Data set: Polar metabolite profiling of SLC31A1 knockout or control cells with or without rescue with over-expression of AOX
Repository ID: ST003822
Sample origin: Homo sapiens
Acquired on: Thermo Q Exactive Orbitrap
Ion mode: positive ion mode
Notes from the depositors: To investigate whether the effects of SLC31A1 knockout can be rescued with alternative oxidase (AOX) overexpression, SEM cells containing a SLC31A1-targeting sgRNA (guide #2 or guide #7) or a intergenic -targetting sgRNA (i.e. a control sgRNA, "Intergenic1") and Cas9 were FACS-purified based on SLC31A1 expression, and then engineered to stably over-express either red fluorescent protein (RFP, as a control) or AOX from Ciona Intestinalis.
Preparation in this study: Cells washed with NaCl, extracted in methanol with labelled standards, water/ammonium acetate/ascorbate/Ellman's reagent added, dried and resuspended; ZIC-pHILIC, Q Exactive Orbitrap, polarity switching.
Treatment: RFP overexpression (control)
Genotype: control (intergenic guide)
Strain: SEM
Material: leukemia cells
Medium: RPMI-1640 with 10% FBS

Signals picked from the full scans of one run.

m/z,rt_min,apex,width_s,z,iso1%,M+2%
198.149,13.94,3.1e4,357,-,-,-
193.002,13.97,4.2e4,258,-,-,-
185.117,13.97,4.1e4,28,-,-,-
281.029,13.97,3.4e4,31,-,-,-
175.060,13.99,6.9e4,17,-,-,-
779.512,13.99,6.7e4,9,-,-,-
565.062,13.99,3.6e4,16,-,-,-
714.555,14.02,5.1e4,14,-,-,-
207.018,14.02,4.0e4,130,-,-,-
179.064,14.02,3.8e4,253,-,-,-
175.095,14.02,2.9e4,25,-,-,-
484.093,14.02,2.7e4,33,-,-,-
174.998,14.02,2.6e4,90,-,-,-
175.180,14.04,1.4e5,20,-,-,-
175.104,14.04,4.7e4,19,-,-,-
627.116,14.04,3.5e4,23,-,-,-
175.134,14.04,3.2e4,25,-,-,-
175.111,14.07,2.6e5,25,-,-,-
709.787,14.07,3.5e4,26,-,-,-
175.098,14.07,3.3e4,23,-,-,-
159.157,14.07,3.2e4,14,-,-,-
122.084,14.07,3.2e4,25,-,-,-
219.083,14.10,1.6e5,25,-,-,-
218.186,14.10,5.2e4,61,-,-,-
179.091,14.10,4.7e4,25,-,-,-
74.023,14.10,3.0e4,23,-,-,-
70.065,14.12,2.0e5,22,-,-,-
184.130,14.12,1.8e5,22,-,-,-
207.109,14.12,1.4e5,23,-,-,-
116.071,14.12,1.2e5,31,-,-,-
253.096,14.12,9.5e4,25,-,-,-
157.108,14.12,6.0e4,11,-,-,-
229.091,14.12,5.1e4,23,-,-,-
248.124,14.12,5.0e4,96,-,-,-
138.091,14.12,4.8e4,458,-,-,-
73.063,14.12,4.7e4,19,-,-,-
229.199,14.12,3.8e4,328,-,-,-
391.051,14.12,3.7e4,25,-,-,-
263.104,14.12,2.9e4,22,-,-,-
779.876,14.12,2.8e4,23,-,-,-
193.134,14.12,2.7e4,223,-,-,-
779.786,14.12,2.6e4,8,-,-,-
130.098,14.15,3.6e5,23,1,7,-
175.112,14.15,2.5e5,6,-,-,-
175.057,14.15,1.2e5,17,-,-,-
187.131,14.15,5.1e4,19,-,-,-
213.075,14.15,4.3e4,22,-,-,-
235.057,14.15,3.8e4,14,-,-,-
185.060,14.15,3.6e4,15,-,-,-
87.079,14.15,3.0e4,22,-,-,-
175.109,14.17,1.1e5,17,-,-,-
185.119,14.17,9.6e4,26,-,-,-
175.106,14.17,6.7e4,19,-,-,-
75.075,14.17,5.9e4,25,-,-,-
217.107,14.17,3.8e4,70,-,-,-
219.109,14.17,3.7e4,20,-,-,-
175.136,14.17,3.6e4,17,-,-,-
138.105,14.20,1.1e5,23,-,-,-
167.104,14.20,1.0e5,23,-,-,-
185.120,14.20,6.8e4,22,-,-,-
175.131,14.20,4.8e4,29,-,-,-
227.184,14.20,3.5e4,153,-,-,-
175.183,14.22,5.0e4,14,-,-,-
132.066,14.25,3.0e5,12,-,-,-
221.003,14.25,3.5e4,153,-,-,-
163.071,14.30,9.1e4,98,-,-,-
192.138,14.30,2.8e4,182,-,-,-
175.059,14.33,4.7e4,5,-,-,-
531.060,14.35,4.8e4,48,-,-,-
509.076,14.35,2.8e4,34,-,-,-
526.104,14.46,8.3e4,42,-,-,-
152.047,14.51,1.7e5,483,-,-,-
419.062,14.51,3.8e4,11,-,-,-
237.196,14.51,3.0e4,62,-,-,-
189.135,14.56,7.8e4,25,-,-,-
710.215,14.61,3.3e4,11,-,-,-
229.130,14.67,3.4e4,45,-,-,-
240.142,14.69,3.0e4,217,-,-,-
456.937,14.72,4.9e4,17,-,-,-
190.119,14.77,4.9e4,39,-,-,-
156.138,14.80,3.0e4,300,-,-,-
257.933,14.82,5.2e4,23,-,-,-
505.063,15.00,5.7e4,14,-,-,-
129.066,15.03,7.3e4,104,-,-,-
221.113,15.11,6.5e4,50,-,-,-
552.102,15.11,3.0e4,20,-,-,-
88.076,15.16,2.6e5,58,-,-,-
498.109,15.19,5.7e4,28,1,21,-
172.133,15.42,1.1e5,453,-,-,-
144.982,15.45,1.8e5,192,-,-,-
158.118,15.50,2.7e4,333,-,-,-
188.129,15.52,2.7e4,334,-,-,-
172.097,15.52,2.6e4,371,-,-,-
709.930,15.71,4.0e4,11,-,-,-
119.082,15.76,3.8e4,50,-,-,-
261.121,15.81,2.6e4,194,-,-,-
709.786,15.84,2.6e4,19,-,-,-
206.114,15.89,8.0e4,31,-,-,-
208.154,15.99,4.0e4,419,-,-,-
236.124,15.99,4.0e4,28,-,-,-
710.073,15.99,3.0e4,19,-,-,-
139.018,16.07,9.3e4,384,-,-,-
334.960,16.07,3.5e4,128,-,-,-
552.102,16.10,3.3e4,22,-,-,-
149.060,16.17,2.8e4,356,-,-,-
168.123,16.20,3.3e4,344,-,-,-
266.135,16.20,2.5e4,42,-,-,-
370.981,16.25,3.4e4,142,-,-,-
388.992,16.25,2.8e4,102,-,-,-
311.945,16.28,4.1e4,153,-,-,-
163.133,16.33,8.5e4,455,-,-,-
298.993,16.33,3.7e4,141,-,-,-
221.017,16.38,7.9e4,166,-,-,-
166.065,16.38,3.0e4,276,-,-,-
126.066,16.38,2.7e4,63,-,-,-
146.092,16.41,3.5e5,41,-,-,-
162.087,16.41,1.1e5,50,-,-,-
182.078,16.44,6.1e4,197,-,-,-
346.981,16.44,5.7e4,139,-,-,-
144.077,16.44,3.7e4,48,-,-,-
128.082,16.44,2.8e4,47,-,-,-
367.093,16.46,4.0e4,94,-,-,-
280.983,16.51,5.9e4,177,-,-,-
256.984,16.51,4.6e4,161,-,-,-
322.909,16.57,6.8e4,191,-,-,-
293.005,16.57,5.0e4,142,-,-,-
180.045,16.59,1.1e5,328,-,-,-
353.955,16.59,4.2e4,122,-,-,-
335.944,16.59,2.9e4,159,-,-,-
234.077,16.70,6.3e4,254,-,-,-
352.971,16.70,4.7e4,145,-,-,-
163.071,16.72,1.0e5,36,-,-,-
250.994,16.72,2.9e4,116,-,-,-
373.944,16.72,2.6e4,78,-,-,-
440.942,16.77,5.3e4,30,-,-,-
304.899,16.77,3.8e4,197,-,-,-
575.086,16.77,2.8e4,25,-,-,-
597.069,16.80,2.8e4,20,-,-,-
155.107,16.80,2.7e4,341,-,-,-
165.106,16.83,1.4e5,50,1,15,-
378.899,16.85,6.6e4,117,1,21,-
165.100,16.88,3.2e4,44,-,-,-
293.989,16.88,3.1e4,116,-,-,-
278.903,16.98,4.4e4,120,-,-,-
273.960,17.09,6.0e4,103,-,-,-
393.946,17.14,9.4e4,114,-,-,-
274.994,17.14,9.0e4,158,-,-,-
400.886,17.14,5.9e4,194,-,-,-
140.959,17.14,3.9e4,139,-,-,-
351.936,17.19,1.3e5,133,-,-,-
198.001,17.22,5.4e4,134,-,-,-
143.040,17.24,1.6e5,148,-,-,-
197.017,17.24,1.1e5,138,-,-,-
239.027,17.24,5.5e4,128,-,-,-
244.933,17.24,4.2e4,117,-,-,-
220.925,17.24,2.9e4,208,-,-,-
375.936,17.27,1.1e5,139,-,-,-
390.877,17.27,3.5e4,102,-,-,-
452.880,17.30,1.1e5,95,-,-,-
297.959,17.30,9.4e4,106,-,-,-
418.892,17.30,5.2e4,74,-,-,-
315.970,17.32,8.9e4,84,-,-,-
137.050,17.32,3.5e4,80,-,-,-
203.956,17.32,3.2e4,72,-,-,-
135.077,17.35,8.1e4,39,-,-,-
179.061,17.35,6.3e4,84,-,-,-
166.084,17.35,3.5e4,34,-,-,-
294.227,17.35,3.0e4,345,-,-,-
165.080,17.37,4.2e4,33,-,-,-
218.936,17.37,3.0e4,142,-,-,-
160.901,17.37,2.8e4,47,-,-,-
165.093,17.37,2.5e4,28,-,-,-
438.840,17.40,7.5e4,47,1,27,20
215.028,17.40,2.9e4,89,-,-,-
119.040,17.45,4.4e4,99,-,-,-
344.891,17.45,3.6e4,53,-,-,-
374.902,17.48,2.3e5,66,1,18,-
296.925,17.48,1.3e5,36,-,-,-
89.107,17.48,4.1e4,83,-,-,-
219.983,17.48,3.5e4,44,-,-,-
142.948,17.50,6.1e4,215,-,-,-
360.864,17.50,2.9e4,28,-,-,-
300.884,17.50,2.9e4,49,-,-,-
340.915,17.50,2.8e4,27,-,-,-
144.928,17.53,3.6e5,34,-,-,-
161.050,17.53,1.6e5,122,-,-,-
164.930,17.53,8.0e4,49,-,-,-
422.865,17.53,6.0e4,41,1,24,-
378.873,17.53,6.0e4,25,-,-,-
237.993,17.53,3.7e4,38,-,-,-
440.874,17.53,3.1e4,34,-,-,-
460.823,17.53,2.9e4,27,-,-,-
544.806,17.53,2.7e4,19,-,-,-
362.897,17.56,7.3e4,11,-,-,-
202.922,17.56,5.9e4,25,-,-,-
184.920,17.56,5.5e4,25,-,-,-
266.915,17.56,4.9e4,22,-,-,-
202.934,17.56,4.8e4,14,-,-,-
400.856,17.56,4.5e4,9,-,-,-
268.893,17.56,3.9e4,14,-,-,-
300.897,17.56,3.6e4,17,-,-,-
462.857,17.56,3.2e4,8,-,-,-
308.885,17.56,3.2e4,12,-,-,-
422.838,17.56,3.1e4,9,-,-,-
466.827,17.56,2.7e4,6,-,-,-
218.949,17.58,7.6e4,12,-,-,-
356.855,17.58,5.5e4,9,-,-,-
266.897,17.58,4.4e4,9,-,-,-
322.879,17.58,3.6e4,8,-,-,-
374.856,17.58,3.1e4,12,-,-,-
550.813,17.58,2.9e4,8,-,-,-
358.880,17.58,2.8e4,12,-,-,-
240.931,17.58,2.8e4,8,-,-,-
204.923,17.58,2.7e4,12,-,-,-
129.139,17.58,2.7e4,52,-,-,-
398.871,17.58,2.6e4,8,-,-,-
464.843,17.61,3.2e4,9,-,-,-
462.819,17.61,2.8e4,11,-,-,-
352.899,17.63,3.0e4,8,-,-,-
72.081,17.66,4.7e4,245,-,-,-
418.870,17.66,3.1e4,8,-,-,-
228.232,17.69,3.6e4,382,-,-,-
371.314,17.69,2.9e4,23,-,-,-
206.943,17.74,7.0e4,9,-,-,-
160.181,17.74,6.1e4,37,-,-,-
241.155,17.74,4.7e4,228,-,-,-
433.329,17.76,1.0e5,12,-,-,-
104.008,17.79,3.5e5,7,-,-,-
484.895,17.81,1.7e5,16,-,-,-
329.004,17.81,1.6e5,185,-,-,-
213.160,17.81,1.3e5,6,-,-,-
420.318,17.81,1.2e5,15,-,-,-
75.199,17.83,1.2e5,19,-,-,-
88.977,17.83,8.8e4,10,-,-,-
88.076,17.86,3.6e5,119,-,-,-
234.824,17.86,2.5e5,9,-,-,-
274.791,17.86,2.3e5,26,-,-,-
750.295,17.86,1.6e5,13,-,-,-
82.089,17.86,1.3e5,13,-,-,-
98.309,17.86,1.1e5,15,-,-,-
554.811,17.88,3.8e5,22,-,-,-
770.305,17.88,3.4e5,20,-,-,-
813.770,17.88,2.9e5,22,-,-,-
991.756,17.88,2.8e5,22,-,-,-
938.274,17.88,2.6e5,16,-,-,-
972.715,17.88,2.5e5,25,-,-,-
907.272,17.88,2.3e5,22,-,-,-
378.878,17.88,1.4e5,12,-,-,-
168.888,17.88,1.3e5,25,-,-,-
253.931,17.88,1.3e5,32,-,-,-
290.884,17.88,9.2e4,16,-,-,-
210.943,17.88,9.1e4,9,-,-,-
466.841,17.91,4.1e5,18,-,-,-
84.963,17.91,4.1e5,12,-,-,-
897.751,17.91,4.1e5,16,-,-,-
550.838,17.91,3.9e5,23,-,-,-
128.943,17.91,3.8e5,15,-,-,-
583.809,17.91,3.4e5,18,-,-,-
751.766,17.91,3.1e5,15,-,-,-
531.832,17.91,3.0e5,25,-,-,-
408.868,17.91,2.4e5,22,-,-,-
888.734,17.91,2.4e5,22,1,90,-
123.055,17.91,2.0e5,25,-,-,-
728.317,17.91,1.8e5,22,2,109,-
876.271,17.91,1.8e5,18,-,-,-
70.753,17.91,1.5e5,7,-,-,-
73.196,17.91,1.3e5,16,-,-,-
398.839,17.91,1.2e5,16,-,-,-
77.642,17.91,8.5e4,13,-,-,-
235.013,17.93,3.1e5,16,-,-,-
711.751,17.93,3.1e5,23,-,-,-
234.933,17.93,2.8e5,29,-,-,-
275.030,17.93,2.6e5,12,-,-,-
865.279,17.93,2.6e5,22,-,-,-
72.758,17.93,2.4e5,22,-,-,-
104.992,17.93,2.3e5,26,-,-,-
292.876,17.93,2.3e5,32,-,-,-
519.838,17.93,2.2e5,28,-,-,-
590.853,17.93,2.2e5,15,-,-,-
779.825,17.93,2.2e5,10,-,-,-
731.749,17.93,2.1e5,22,-,-,-
611.864,17.93,2.1e5,26,-,-,-
761.788,17.93,2.0e5,15,-,-,-
355.928,17.93,1.8e5,25,-,-,-
908.739,17.93,1.8e5,16,-,-,-
941.713,17.93,1.5e5,20,-,-,-
422.884,17.96,4.0e5,20,-,-,-
561.826,17.96,3.6e5,15,-,-,-
659.775,17.96,3.3e5,22,-,-,-
939.745,17.96,3.2e5,18,-,-,-
526.831,17.96,3.1e5,16,-,-,-
705.832,17.96,2.7e5,23,-,-,-
835.752,17.96,2.6e5,22,-,-,-
815.743,17.96,2.4e5,15,-,-,-
666.319,17.96,2.1e5,13,-,-,-
792.287,17.96,2.0e5,13,-,-,-
976.659,17.96,1.9e5,23,-,-,-
77.642,17.96,1.5e5,16,-,-,-
421.900,17.96,1.5e5,25,-,-,-
100.752,17.96,1.4e5,16,-,-,-
803.278,17.96,1.2e5,13,-,-,-
771.777,17.98,4.1e5,16,-,-,-
886.758,17.98,4.0e5,19,-,-,-
615.809,17.98,3.6e5,23,-,-,-
593.805,17.98,3.4e5,15,-,-,-
781.297,17.98,2.5e5,22,2,70,-
634.847,17.98,2.5e5,20,-,-,-
793.758,17.98,2.3e5,12,-,-,-
249.965,17.98,2.3e5,26,-,-,-
823.290,17.98,2.3e5,19,2,158,-
70.315,17.98,2.2e5,22,-,-,-
949.259,17.98,2.2e5,22,-,-,-
960.251,17.98,2.1e5,10,-,-,-
248.931,17.98,1.7e5,31,-,-,-
208.944,17.98,1.5e5,22,-,-,-
88.978,17.98,1.4e5,13,-,-,-
172.153,17.98,1.4e5,112,-,-,-
85.219,17.98,1.0e5,23,-,-,-
332.868,17.98,9.3e4,23,-,-,-
896.280,18.00,3.8e5,18,2,65,-
729.788,18.00,3.8e5,22,-,-,-
709.778,18.00,2.9e5,20,-,-,-
854.286,18.00,2.9e5,20,-,-,-
315.936,18.00,2.8e5,26,-,-,-
870.694,18.00,2.8e5,25,-,-,-
462.877,18.00,2.6e5,22,-,-,-
885.288,18.00,2.5e5,18,-,-,-
697.316,18.00,2.3e5,18,-,-,-
789.814,18.00,2.3e5,22,-,-,-
915.789,18.00,2.2e5,15,-,-,-
831.808,18.00,2.0e5,13,-,-,-
79.647,18.00,2.0e5,19,-,-,-
801.307,18.00,1.8e5,25,-,-,-
843.796,18.00,1.8e5,23,-,-,-
286.928,18.00,1.7e5,40,-,-,-
887.261,18.00,1.5e5,18,-,-,-
98.309,18.00,1.5e5,15,-,-,-
146.165,18.00,1.5e5,25,-,-,-
125.071,18.00,1.4e5,80,-,-,-
146.081,18.00,1.4e5,353,-,-,-
72.757,18.00,1.3e5,23,-,-,-
77.204,18.00,1.3e5,28,-,-,-
667.790,18.03,3.3e5,20,-,-,-
812.298,18.03,3.0e5,20,-,-,-
848.712,18.03,2.9e5,23,-,-,-
302.904,18.03,2.8e5,22,-,-,-
824.760,18.03,2.6e5,20,-,-,-
759.314,18.03,2.5e5,12,-,-,-
740.780,18.03,2.5e5,22,-,-,-
213.110,18.03,1.9e5,25,-,-,-
75.200,18.03,1.9e5,18,-,-,-
317.915,18.03,1.9e5,22,-,-,-
559.853,18.03,1.6e5,12,-,-,-
91.420,18.03,1.5e5,19,-,-,-
717.327,18.03,1.5e5,10,-,-,-
340.713,18.03,1.5e5,25,-,-,-
79.646,18.03,1.2e5,22,-,-,-
593.831,18.05,4.0e5,23,1,43,-
656.830,18.05,3.6e5,16,-,-,-
638.793,18.05,2.2e5,26,-,-,-
981.733,18.05,2.0e5,18,-,-,-
528.851,18.05,2.0e5,15,-,-,-
73.196,18.05,1.4e5,12,-,-,-
612.863,18.05,1.3e5,19,-,-,-
210.943,18.05,1.3e5,15,-,-,-
342.895,18.05,1.3e5,31,-,-,-
122.097,18.05,1.2e5,15,-,-,-
70.315,18.05,1.1e5,29,-,-,-
234.902,18.08,3.3e5,29,-,-,-
168.953,18.08,2.8e5,29,-,-,-
274.890,18.08,2.7e5,7,-,-,-
235.015,18.08,2.4e5,23,-,-,-
539.847,18.08,2.2e5,23,-,-,-
739.308,18.08,2.0e5,25,-,-,-
275.033,18.08,2.0e5,12,-,-,-
413.265,18.08,1.9e5,29,-,-,-
721.774,18.08,1.9e5,13,-,-,-
686.324,18.08,1.9e5,19,-,-,-
616.810,18.08,1.6e5,20,-,-,-
132.066,18.10,3.7e5,294,-,-,-
770.806,18.10,1.8e5,18,-,-,-
128.968,18.13,3.2e5,9,-,-,-
970.739,18.13,2.6e5,25,-,-,-
123.055,18.13,2.3e5,22,-,-,-
532.833,18.13,1.8e5,28,-,-,-
418.870,18.13,7.9e4,18,-,-,-
128.970,18.15,2.6e5,23,-,-,-
275.030,18.15,1.9e5,9,-,-,-
234.820,18.15,1.6e5,18,-,-,-
378.878,18.15,1.5e5,12,-,-,-
663.844,18.15,1.2e5,6,-,-,-
128.941,18.18,1.6e5,18,-,-,-
677.307,18.18,1.1e5,9,-,-,-
88.112,18.18,1.0e5,121,-,-,-
75.055,18.18,8.2e4,15,-,-,-
102.128,18.18,8.1e4,114,-,-,-
84.963,18.20,2.6e5,10,-,-,-
199.181,18.20,1.4e5,121,-,-,-
88.076,18.22,3.5e5,120,-,-,-
128.973,18.22,1.3e5,12,-,-,-
